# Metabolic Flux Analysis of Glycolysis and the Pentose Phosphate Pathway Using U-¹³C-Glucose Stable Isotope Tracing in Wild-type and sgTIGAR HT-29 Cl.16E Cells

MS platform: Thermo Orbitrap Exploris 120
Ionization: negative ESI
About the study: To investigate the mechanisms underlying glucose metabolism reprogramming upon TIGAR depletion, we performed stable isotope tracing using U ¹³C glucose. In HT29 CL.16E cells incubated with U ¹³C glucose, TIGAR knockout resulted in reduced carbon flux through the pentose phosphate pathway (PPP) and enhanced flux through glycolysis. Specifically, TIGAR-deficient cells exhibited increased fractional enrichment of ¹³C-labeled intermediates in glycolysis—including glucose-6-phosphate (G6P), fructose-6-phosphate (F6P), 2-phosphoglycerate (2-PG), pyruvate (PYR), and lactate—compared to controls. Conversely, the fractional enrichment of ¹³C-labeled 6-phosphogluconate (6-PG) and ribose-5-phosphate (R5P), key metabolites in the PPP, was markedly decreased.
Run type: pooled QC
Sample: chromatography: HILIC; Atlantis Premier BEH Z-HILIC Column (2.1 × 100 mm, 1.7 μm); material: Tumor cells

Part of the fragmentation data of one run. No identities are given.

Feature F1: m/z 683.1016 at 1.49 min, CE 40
Peak m/z: 61.988; 84.991; 201.072; 202.079; 203.087; 321.167
intensity: 43; 34; 165; 999; 777; 33

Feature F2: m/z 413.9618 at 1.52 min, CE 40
Peak m/z: 61.989; 201.072; 202.079; 203.051; 203.087; 249.956; 283.861; 291.346; 350.657
intensity: 77; 207; 999; 25; 809; 23; 23; 24; 24

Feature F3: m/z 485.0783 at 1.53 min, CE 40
Peak m/z: 59.014; 61.988; 201.071; 202.079; 202.103; 203.052; 203.087; 369.039
intensity: 99; 37; 274; 999; 41; 23; 866; 21

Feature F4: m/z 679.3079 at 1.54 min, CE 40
Peak m/z: 61.989; 131.994; 146.966; 201.072; 202.053; 202.079; 203.087; 281.250; 597.308
intensity: 33; 20; 23; 205; 27; 999; 748; 23; 32

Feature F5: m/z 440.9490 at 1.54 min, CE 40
Peak m/z: 176.929; 194.940; 201.071; 202.079; 203.087; 276.889; 276.941; 294.900; 358.891
intensity: 59; 33; 234; 999; 743; 25; 27; 36; 34

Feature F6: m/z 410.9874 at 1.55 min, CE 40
Peak m/z: 59.014; 100.996; 141.017; 201.072; 202.079; 203.087; 246.983; 325.682; 377.225
intensity: 72; 20; 55; 203; 999; 746; 64; 21; 22

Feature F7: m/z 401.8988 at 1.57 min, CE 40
Peak m/z: 61.988; 146.966; 201.072; 202.079; 203.087; 231.944
intensity: 999; 730; 205; 719; 678; 55

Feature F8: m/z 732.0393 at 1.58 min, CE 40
Peak m/z: 61.988; 146.966; 201.072; 202.079; 202.103; 203.087; 224.049; 231.944; 547.767
intensity: 440; 492; 233; 999; 45; 882; 21; 69; 23

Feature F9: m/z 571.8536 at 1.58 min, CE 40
Peak m/z: 61.988; 78.959; 146.966; 152.997; 201.072; 202.079; 203.087; 231.944; 241.011; 255.232; 316.921
intensity: 752; 22; 999; 27; 175; 732; 664; 160; 21; 42; 77

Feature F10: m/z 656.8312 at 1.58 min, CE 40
Peak m/z: 61.988; 146.966; 201.072; 202.079; 202.103; 203.051; 203.087; 231.944; 316.923; 401.900
intensity: 668; 921; 183; 999; 39; 40; 788; 151; 60; 59

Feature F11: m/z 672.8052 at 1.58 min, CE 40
Peak m/z: 50.037; 61.988; 146.966; 201.072; 202.079; 202.978; 203.087; 231.943; 316.921; 401.902
intensity: 23; 664; 863; 270; 999; 24; 907; 99; 66; 40

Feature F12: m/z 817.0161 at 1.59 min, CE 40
Peak m/z: 61.988; 146.966; 201.072; 202.054; 202.079; 203.087; 231.945; 244.300; 316.921; 401.897; 606.894
intensity: 591; 662; 267; 23; 999; 827; 94; 22; 76; 58; 27

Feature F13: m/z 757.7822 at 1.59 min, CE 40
Peak m/z: 61.988; 146.966; 201.071; 202.079; 202.978; 203.053; 203.087; 231.944; 316.922; 401.899
intensity: 534; 690; 270; 999; 29; 22; 819; 79; 60; 53

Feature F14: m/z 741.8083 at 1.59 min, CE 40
Peak m/z: 61.988; 146.966; 201.072; 202.079; 203.087; 231.944; 316.922; 388.803; 401.899; 606.890; 654.513
intensity: 470; 694; 221; 999; 851; 130; 77; 22; 76; 23; 21

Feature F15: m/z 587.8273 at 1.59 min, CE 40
Peak m/z: 60.092; 61.988; 146.966; 201.072; 202.079; 203.087; 231.944; 316.920
intensity: 21; 618; 848; 246; 999; 925; 104; 30

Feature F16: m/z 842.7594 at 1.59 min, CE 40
Peak m/z: 61.988; 146.966; 201.072; 202.079; 202.978; 203.087; 231.944; 316.923; 401.899; 458.528; 486.875; 819.512
intensity: 398; 544; 232; 999; 22; 838; 90; 47; 96; 22; 24; 21

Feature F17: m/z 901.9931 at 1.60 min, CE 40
Peak m/z: 61.988; 95.939; 107.118; 146.966; 201.072; 202.079; 202.979; 203.087; 231.944; 277.815; 316.920; 401.897
intensity: 674; 30; 28; 799; 240; 999; 30; 850; 142; 31; 70; 110

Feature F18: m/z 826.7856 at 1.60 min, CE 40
Peak m/z: 61.988; 107.031; 146.966; 201.071; 202.079; 203.087; 203.895; 231.945; 346.182; 401.899; 486.873; 792.026
intensity: 469; 28; 680; 239; 999; 833; 28; 127; 30; 164; 50; 30

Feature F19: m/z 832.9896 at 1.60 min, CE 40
Peak m/z: 61.988; 146.966; 201.072; 202.079; 203.087; 231.945; 316.918
intensity: 454; 684; 216; 999; 846; 107; 40

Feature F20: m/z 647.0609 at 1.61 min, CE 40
Peak m/z: 61.988; 85.088; 113.016; 115.017; 146.966; 157.852; 201.072; 202.079; 203.052; 203.087; 231.943; 256.829; 264.229; 416.953; 501.525; 623.439; 637.887
intensity: 660; 31; 28; 32; 623; 32; 357; 999; 43; 991; 52; 34; 32; 36; 31; 40; 34

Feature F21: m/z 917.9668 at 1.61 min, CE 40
Peak m/z: 61.988; 74.099; 146.966; 175.162; 201.072; 202.079; 202.977; 203.087; 231.945; 316.920; 401.899; 617.990; 698.694
intensity: 444; 28; 747; 33; 222; 999; 35; 936; 67; 61; 86; 33; 32

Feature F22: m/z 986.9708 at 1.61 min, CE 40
Peak m/z: 61.988; 122.144; 146.966; 201.072; 202.079; 203.087; 231.943; 316.920; 386.154; 390.855; 401.901; 486.878; 607.875
intensity: 390; 29; 568; 190; 999; 844; 91; 51; 33; 27; 82; 57; 30

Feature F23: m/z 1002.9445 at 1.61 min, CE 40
Peak m/z: 59.947; 61.988; 93.104; 146.966; 201.071; 202.079; 203.033; 203.087; 231.944; 296.885; 316.923; 401.898
intensity: 29; 379; 29; 609; 213; 999; 38; 782; 76; 31; 41; 108

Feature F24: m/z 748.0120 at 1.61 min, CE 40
Peak m/z: 61.988; 74.087; 146.966; 186.072; 201.072; 202.079; 203.087; 231.943; 568.546; 571.617
intensity: 453; 32; 490; 32; 265; 999; 893; 63; 32; 35

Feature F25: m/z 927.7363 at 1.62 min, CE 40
Peak m/z: 61.988; 146.966; 201.072; 202.079; 203.087; 231.944; 250.783; 316.921; 401.901; 411.361; 486.879; 622.274
intensity: 339; 521; 199; 999; 756; 109; 31; 41; 90; 28; 64; 29

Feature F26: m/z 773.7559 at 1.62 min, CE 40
Peak m/z: 61.988; 74.985; 146.966; 201.072; 202.079; 203.087; 231.944; 316.921; 401.898; 582.382; 674.024
intensity: 257; 26; 363; 222; 999; 755; 69; 33; 55; 24; 30

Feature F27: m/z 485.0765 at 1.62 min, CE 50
Peak m/z: 59.014; 148.194; 201.071; 201.888; 202.058; 202.079; 202.978; 203.087
intensity: 59; 28; 202; 31; 22; 999; 55; 844

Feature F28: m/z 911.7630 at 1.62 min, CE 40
Peak m/z: 61.988; 115.845; 146.966; 201.072; 202.079; 202.977; 203.087; 231.943; 253.739; 316.923; 318.219; 401.899; 585.216; 615.798
intensity: 298; 27; 374; 223; 999; 37; 907; 57; 32; 36; 34; 101; 33; 36

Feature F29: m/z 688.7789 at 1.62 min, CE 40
Peak m/z: 61.988; 146.966; 201.072; 202.079; 202.978; 203.087; 231.944; 263.979; 316.921; 347.651; 536.146
intensity: 255; 362; 242; 999; 34; 847; 39; 30; 41; 32; 31

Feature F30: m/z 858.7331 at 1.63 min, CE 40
Peak m/z: 56.063; 61.989; 146.966; 184.225; 201.071; 202.079; 202.103; 203.087; 231.945; 499.077
intensity: 30; 119; 267; 31; 271; 999; 50; 969; 54; 33

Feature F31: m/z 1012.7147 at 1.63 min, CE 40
Peak m/z: 61.988; 146.966; 169.203; 201.071; 202.079; 203.087; 231.943; 401.898; 484.006; 587.145; 623.295
intensity: 184; 184; 28; 282; 996; 999; 39; 43; 33; 39; 34

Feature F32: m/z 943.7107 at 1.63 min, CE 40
Peak m/z: 50.942; 54.075; 61.988; 146.966; 165.158; 201.072; 202.079; 203.087; 346.750; 401.903
intensity: 33; 29; 101; 107; 29; 247; 999; 871; 40; 42

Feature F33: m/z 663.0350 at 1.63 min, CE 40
Peak m/z: 61.988; 73.062; 133.101; 146.966; 201.072; 202.079; 202.103; 203.087; 291.069; 297.288; 458.496
intensity: 200; 24; 27; 157; 217; 999; 53; 767; 30; 26; 28

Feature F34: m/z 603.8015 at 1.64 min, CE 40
Peak m/z: 61.989; 146.966; 189.878; 201.072; 202.079; 203.087; 384.224; 546.194
intensity: 61; 48; 29; 246; 999; 845; 27; 34

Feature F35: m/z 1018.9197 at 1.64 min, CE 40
Peak m/z: 61.989; 146.966; 186.998; 201.072; 202.079; 203.087; 296.769; 366.223; 535.222
intensity: 91; 55; 28; 307; 999; 830; 32; 29; 33

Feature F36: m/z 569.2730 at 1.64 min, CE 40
Peak m/z: 61.988; 78.959; 122.063; 146.966; 151.179; 152.996; 201.071; 202.079; 203.087; 241.011; 253.219; 569.276
intensity: 98; 40; 29; 83; 30; 51; 206; 999; 768; 45; 55; 137

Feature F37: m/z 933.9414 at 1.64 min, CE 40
Peak m/z: 61.988; 67.955; 129.923; 146.966; 201.071; 202.079; 202.977; 203.087
intensity: 76; 32; 31; 38; 217; 999; 38; 833

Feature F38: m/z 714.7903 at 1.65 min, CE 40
Peak m/z: 61.988; 77.037; 146.967; 201.072; 202.079; 202.103; 202.978; 203.087; 282.007; 598.155
intensity: 23; 23; 24; 261; 999; 40; 20; 856; 21; 20

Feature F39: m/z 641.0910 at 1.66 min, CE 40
Peak m/z: 61.989; 94.997; 201.071; 202.053; 202.079; 203.053; 203.087; 299.288
intensity: 50; 31; 227; 25; 999; 24; 761; 21

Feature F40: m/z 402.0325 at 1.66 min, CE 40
Peak m/z: 61.988; 121.903; 147.906; 201.072; 202.053; 202.079; 202.979; 203.087; 274.971; 299.010
intensity: 52; 32; 75; 265; 22; 999; 23; 807; 60; 20
